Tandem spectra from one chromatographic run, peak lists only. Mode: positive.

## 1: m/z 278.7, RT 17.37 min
148.8 (100), 204.5 (88), 279.0 (79), 260.6 (38), 166.8 (26), 250.8 (26), 261.7 (12), 243.0 (10), 203.0 (9), 163.0 (8), 234.7 (7), 109.7 (7), 112.5 (6), 180.9 (5), 122.7 (5), 214.8 (4), 200.3 (4)

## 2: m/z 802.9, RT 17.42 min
783.8 (100), 803.2 (94), 766.8 (83), 689.8 (54), 691.1 (35), 358.4 (34), 412.8 (34), 274.2 (27), 685.0 (21), 629.8 (20), 771.2 (20), 665.8 (19), 532.3 (18), 503.7 (5)

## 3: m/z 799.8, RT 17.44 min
781.9 (100), 714.2 (58), 752.8 (56), 724.1 (40), 707.9 (32), 582.9 (30), 640.1 (28), 619.4 (27), 739.8 (22), 650.9 (20), 762.4 (19), 780.7 (16), 687.1 (15), 800.0 (10), 326.8 (9), 595.5 (4)

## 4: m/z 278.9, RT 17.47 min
204.4 (100), 166.5 (92), 148.8 (84), 278.9 (42), 260.8 (25), 261.5 (15), 146.7 (12), 232.7 (8), 209.8 (6), 233.8 (4), 220.8 (4), 246.8 (3), 180.4 (3), 116.6 (3), 177.0 (3), 150.1 (3), 205.1 (3), 112.7 (3), 243.1 (2), 231.7 (2), 216.9 (2)

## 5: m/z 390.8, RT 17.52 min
148.9 (100), 278.7 (70), 166.6 (47), 260.4 (21), 278.0 (14), 112.5 (4), 180.7 (3), 162.8 (2)

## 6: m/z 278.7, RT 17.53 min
279.0 (100), 166.7 (64), 204.5 (57), 165.4 (39), 148.7 (29), 260.7 (26), 236.8 (24), 250.5 (15), 242.9 (14), 192.5 (11), 259.9 (11), 214.4 (11), 246.4 (10), 210.6 (8), 233.0 (7), 177.9 (7), 245.8 (7), 261.7 (7), 226.5 (6), 218.9 (6), 233.7 (6), 177.2 (4), 209.9 (3), 263.9 (2)

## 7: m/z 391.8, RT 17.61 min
278.7 (100), 148.9 (72), 260.4 (52), 166.6 (27), 277.8 (7), 259.4 (6), 112.6 (5), 258.3 (3), 180.7 (3), 162.9 (3)

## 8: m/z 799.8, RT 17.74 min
800.0 (100), 480.0 (36), 640.3 (36), 539.6 (34), 441.0 (21), 552.9 (16), 476.9 (14), 481.8 (13), 319.5 (12)

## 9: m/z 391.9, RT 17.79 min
278.6 (100), 148.9 (68), 260.4 (57), 166.7 (29), 259.4 (6), 112.5 (5), 279.7 (3), 277.8 (2)

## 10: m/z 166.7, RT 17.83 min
166.9 (100), 148.7 (70), 119.8 (19), 138.7 (11), 120.7 (9), 123.4 (4), 149.8 (4), 152.4 (3), 162.8 (3), 78.3 (3), 124.8 (3), 110.9 (2), 100.8 (2), 106.6 (2), 164.0 (2), 86.0 (2), 164.9 (2)

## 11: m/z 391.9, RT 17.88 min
278.7 (100), 148.9 (75), 260.3 (52), 166.7 (27), 112.7 (4), 259.5 (4), 277.9 (2), 112.1 (2), 258.8 (2)

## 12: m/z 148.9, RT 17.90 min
148.8 (100), 130.7 (4), 116.6 (4), 72.7 (2), 120.7 (2), 113.8 (2), 129.8 (1), 104.8 (1), 134.5 (1), 132.9 (1)

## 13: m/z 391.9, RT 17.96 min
278.6 (100), 148.9 (67), 260.4 (46), 166.6 (34), 259.5 (5), 112.5 (4), 277.6 (4), 258.5 (4), 162.8 (2), 180.6 (2)

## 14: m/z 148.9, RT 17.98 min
148.8 (100), 120.4 (2), 92.5 (2), 116.2 (2), 121.7 (2), 130.8 (1), 102.4 (1), 71.9 (1), 98.9 (1)

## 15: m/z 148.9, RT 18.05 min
148.9 (100), 120.7 (6), 147.3 (5), 100.6 (5), 130.6 (3), 134.5 (2), 129.8 (2), 106.7 (2), 84.9 (2), 72.7 (2)

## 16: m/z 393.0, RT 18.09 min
279.7 (100), 148.9 (75), 166.7 (47), 261.3 (45), 149.9 (43), 278.7 (34), 260.3 (26), 167.7 (16), 112.5 (8), 150.9 (6), 280.6 (6), 168.6 (6), 162.9 (4), 262.3 (4), 180.4 (3), 257.3 (3), 278.1 (2), 277.5 (2)

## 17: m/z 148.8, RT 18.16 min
148.8 (100), 130.6 (8), 85.8 (5), 120.9 (3), 121.8 (3), 106.7 (3), 116.8 (2), 116.1 (2), 101.3 (2), 129.1 (1), 129.9 (1)

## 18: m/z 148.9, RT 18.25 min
148.8 (100), 104.7 (7), 147.3 (4), 85.9 (4), 131.7 (2), 116.6 (2), 106.7 (2), 72.7 (2), 85.0 (1), 121.9 (1)

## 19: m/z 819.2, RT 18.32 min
819.2 (100), 649.9 (31), 755.3 (25), 574.1 (23), 596.7 (21), 738.6 (17), 771.0 (17), 702.5 (13), 312.3 (13), 668.1 (13), 597.4 (12), 782.8 (10), 745.6 (10), 546.9 (6), 785.6 (5), 692.5 (3), 786.3 (1)

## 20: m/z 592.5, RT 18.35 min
575.1 (100), 465.7 (89), 574.1 (72), 533.0 (56), 324.2 (49), 396.5 (37), 353.0 (11)

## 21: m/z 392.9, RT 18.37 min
279.7 (100), 148.9 (84), 278.6 (59), 261.3 (54), 149.9 (52), 166.6 (34), 260.5 (25), 167.7 (18), 259.7 (11), 280.6 (7), 181.6 (5), 162.8 (5), 112.5 (5), 151.1 (4), 168.7 (4), 258.4 (4), 113.4 (3), 180.7 (3)

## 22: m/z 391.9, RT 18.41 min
278.6 (100), 148.9 (66), 260.5 (43), 166.6 (27), 259.6 (10), 112.5 (6), 279.6 (3)

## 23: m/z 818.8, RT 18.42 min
747.1 (100), 641.7 (90), 811.2 (69), 529.6 (59), 505.9 (57), 565.0 (55), 797.9 (41), 789.6 (35), 740.0 (28), 585.9 (22), 615.1 (22), 719.5 (18), 800.8 (17), 803.0 (14), 685.7 (13), 775.3 (12), 668.9 (6)

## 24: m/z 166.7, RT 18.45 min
166.8 (100), 148.8 (48), 119.9 (31), 120.8 (27), 149.7 (6), 138.9 (5), 148.2 (4), 95.9 (3)

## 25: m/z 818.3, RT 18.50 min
324.0 (100), 818.4 (65), 794.5 (60), 809.5 (43), 513.5 (37), 444.3 (36), 252.7 (31), 685.4 (25), 813.5 (25), 688.8 (25), 494.4 (20), 557.8 (17), 774.0 (15), 701.1 (14), 643.6 (14), 492.5 (13), 800.2 (10), 491.8 (9), 760.0 (8), 717.4 (7), 756.2 (5), 768.1 (5)

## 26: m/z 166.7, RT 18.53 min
166.9 (100), 148.7 (55), 119.8 (36), 120.9 (34), 106.6 (8), 138.8 (6), 134.5 (5), 74.7 (4), 162.7 (4), 153.0 (3), 123.0 (1)

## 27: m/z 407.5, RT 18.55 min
278.6 (100), 164.7 (71), 161.5 (23), 165.3 (21), 353.6 (20), 294.6 (20), 279.9 (19), 304.0 (19), 199.0 (16), 216.6 (15), 386.7 (14), 370.8 (13), 388.7 (12), 270.9 (11), 120.0 (10), 360.7 (10), 375.2 (10), 182.0 (10), 307.0 (9), 289.7 (9), 180.3 (9), 350.7 (8), 315.6 (8), 276.4 (7), 274.6 (7), 390.7 (6), 321.6 (6), 241.2 (5)

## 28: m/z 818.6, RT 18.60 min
789.4 (100), 773.1 (98), 800.6 (70), 727.7 (65), 809.4 (56), 522.7 (55), 729.9 (52), 689.7 (51), 616.3 (49), 665.9 (47), 705.4 (44), 703.0 (37), 756.0 (37), 700.4 (26), 531.0 (22), 476.0 (19), 734.9 (14), 488.9 (14), 755.3 (14)

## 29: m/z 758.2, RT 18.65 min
502.7 (100), 298.5 (86), 428.7 (42), 758.1 (28), 358.4 (23), 312.5 (13), 354.7 (12), 280.8 (11), 297.5 (11), 414.7 (9), 342.4 (8), 493.3 (7), 344.1 (7), 266.8 (6), 445.8 (6), 296.7 (5), 282.5 (5), 372.2 (4), 730.3 (4), 750.0 (4), 460.0 (3), 740.5 (3), 560.8 (3), 511.8 (3), 444.7 (2), 238.3 (2), 386.5 (2), 711.7 (2)

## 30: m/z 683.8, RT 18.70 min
428.7 (100), 358.5 (41), 354.8 (12), 460.3 (7), 372.5 (5), 284.6 (3), 684.0 (3), 238.6 (2), 444.8 (2), 357.5 (2)

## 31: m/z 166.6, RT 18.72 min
166.9 (100), 119.9 (44), 148.7 (34), 120.8 (18), 138.9 (8), 165.1 (7), 149.6 (6), 106.8 (5), 108.9 (3), 110.9 (2), 148.1 (2), 162.9 (2), 104.1 (1), 124.9 (1)

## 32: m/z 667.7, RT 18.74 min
668.1 (100), 553.6 (41), 649.7 (37), 412.9 (36), 504.3 (36), 501.4 (33), 631.8 (19), 448.1 (18), 637.0 (17), 630.9 (13), 438.9 (8), 551.0 (7)

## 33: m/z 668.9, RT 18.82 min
669.0 (100), 650.9 (40), 441.8 (37), 519.1 (24), 488.1 (20), 660.1 (18), 634.2 (17), 623.8 (10)

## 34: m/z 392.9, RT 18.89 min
279.7 (100), 148.9 (92), 166.7 (46), 278.7 (46), 149.9 (45), 261.4 (33), 167.6 (24), 260.5 (17), 280.8 (16), 150.8 (13), 259.6 (10), 112.7 (8), 168.6 (7), 181.6 (4), 258.6 (3), 162.7 (3), 113.4 (3), 262.3 (2)

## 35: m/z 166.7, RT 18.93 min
166.8 (100), 148.8 (49), 120.7 (19), 119.8 (16), 139.0 (8), 122.9 (5), 124.0 (5), 106.6 (4), 109.0 (2)

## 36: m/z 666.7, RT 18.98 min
634.2 (100), 590.9 (30), 571.0 (25), 436.7 (23), 649.3 (12)

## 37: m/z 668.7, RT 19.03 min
441.5 (100), 431.2 (28), 636.5 (25), 620.9 (16), 374.9 (14), 440.3 (13), 590.4 (11), 336.8 (10), 503.8 (7)

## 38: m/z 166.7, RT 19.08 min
166.8 (100), 148.8 (55), 120.8 (19), 165.1 (18), 119.8 (12), 83.8 (5), 148.1 (5), 112.8 (4), 74.7 (4), 130.7 (3), 149.9 (2)

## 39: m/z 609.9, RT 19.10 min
354.8 (100), 386.3 (24), 609.8 (18), 298.5 (13), 284.6 (13), 370.7 (10), 576.6 (6), 592.5 (5), 372.0 (5), 238.5 (4), 372.6 (3), 414.6 (3), 488.9 (2)

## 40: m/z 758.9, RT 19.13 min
298.4 (100), 502.7 (93), 428.8 (54), 312.6 (26), 358.5 (20), 503.7 (19), 280.9 (18), 429.8 (14), 502.0 (11), 299.5 (10), 414.7 (10), 354.9 (9), 740.5 (7), 372.3 (6), 295.7 (6), 282.5 (6), 534.2 (5), 461.3 (4), 460.6 (3), 359.3 (3), 344.3 (3), 296.4 (3), 518.6 (3), 531.2 (3), 236.0 (3), 563.6 (2), 283.7 (2), 741.5 (2)

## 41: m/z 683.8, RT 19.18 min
428.8 (100), 358.5 (41), 354.8 (13), 460.5 (7), 372.5 (6), 428.2 (6), 357.8 (5), 459.7 (4), 298.5 (4), 444.7 (3), 683.8 (3), 268.8 (2), 284.7 (2)

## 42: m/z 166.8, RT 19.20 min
166.8 (100), 148.7 (32), 120.9 (20), 119.9 (20), 138.9 (5), 164.9 (4), 106.2 (3), 84.0 (3), 107.0 (2), 104.9 (2), 131.0 (1), 124.9 (1)

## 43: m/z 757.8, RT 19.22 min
298.4 (100), 502.6 (56), 428.7 (44), 414.8 (18), 358.6 (17), 312.5 (16), 758.0 (12), 280.8 (11), 282.5 (10), 355.0 (10), 561.7 (8), 325.1 (7), 595.1 (6), 357.5 (6), 266.7 (5), 626.2 (4), 562.6 (3), 342.5 (3), 343.7 (3), 460.2 (3), 372.5 (2)

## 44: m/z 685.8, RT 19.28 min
429.7 (100), 428.8 (54), 430.7 (32), 358.4 (18), 359.4 (10), 360.3 (9), 355.8 (9), 354.7 (6), 460.4 (5), 461.6 (5), 373.6 (4), 685.8 (4), 313.3 (4), 667.5 (4), 356.8 (4), 374.4 (3), 444.8 (3), 386.7 (3), 387.6 (3), 238.8 (3), 284.6 (3), 372.8 (2)

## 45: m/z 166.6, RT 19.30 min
166.9 (100), 148.7 (84), 119.9 (32), 147.4 (15), 138.9 (13), 121.0 (10), 108.8 (10), 106.7 (5), 124.9 (4), 133.0 (2)

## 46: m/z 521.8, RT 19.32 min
409.6 (100), 395.5 (21), 240.7 (10), 521.9 (10), 299.7 (9), 333.7 (6), 408.0 (5), 297.5 (5), 312.7 (4), 365.7 (4), 494.6 (3), 504.3 (3), 253.4 (3), 346.7 (3), 349.3 (3), 329.7 (3), 350.4 (3), 226.9 (3), 221.5 (2), 425.7 (2), 463.4 (2), 391.0 (2), 229.5 (2)

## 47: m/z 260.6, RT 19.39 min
260.9 (100), 242.5 (24), 232.9 (18), 224.7 (8), 135.8 (7), 232.2 (2), 196.8 (2), 214.7 (2), 228.7 (2), 203.6 (2), 107.0 (2), 182.7 (2), 216.9 (2), 184.9 (2), 210.4 (1), 181.8 (1)

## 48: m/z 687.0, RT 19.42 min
430.8 (100), 429.8 (58), 431.7 (36), 428.7 (33), 358.4 (11), 685.1 (11), 360.5 (9), 354.8 (8), 356.2 (7), 374.3 (7), 359.5 (7), 686.7 (6), 356.9 (6), 361.5 (6), 687.3 (6), 298.5 (5), 461.3 (4), 294.7 (4), 505.9 (3), 462.6 (3), 295.8 (3), 357.8 (3), 638.1 (2)

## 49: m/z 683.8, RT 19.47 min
428.7 (100), 358.5 (44), 354.8 (10), 372.5 (7), 460.6 (6), 357.8 (5), 284.7 (3), 298.4 (3), 459.8 (3), 370.9 (2), 386.2 (2), 356.4 (2)

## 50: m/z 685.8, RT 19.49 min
429.8 (100), 428.8 (78), 430.7 (48), 359.4 (15), 358.4 (15), 360.3 (10), 355.9 (10), 354.8 (9), 445.5 (8), 460.5 (7), 356.9 (6), 667.5 (6), 372.1 (5), 462.4 (4), 461.5 (4), 685.7 (3), 343.8 (3), 298.5 (3), 386.7 (3), 374.4 (3), 651.6 (2), 447.7 (2)

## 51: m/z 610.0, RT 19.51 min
354.8 (100), 386.3 (23), 609.9 (18), 298.5 (13), 284.6 (12), 372.3 (7), 576.8 (6), 370.7 (6), 238.3 (5), 592.6 (3), 385.3 (2)

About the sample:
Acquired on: LCQ Advantage
Preparation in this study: Culture extracts fractionated into seven fractions (A-G), each run in triplicate; LC-MS/MS on an LCQ Advantage ion trap.
Sample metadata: run type: medium control; treatment: taurolithocholic acid (TLCA)
Project: Biofilm inhibitor taurolithocholic acid alters colony morphology, specialized metabolism, and virulence of Pseudomonas aeruginosa
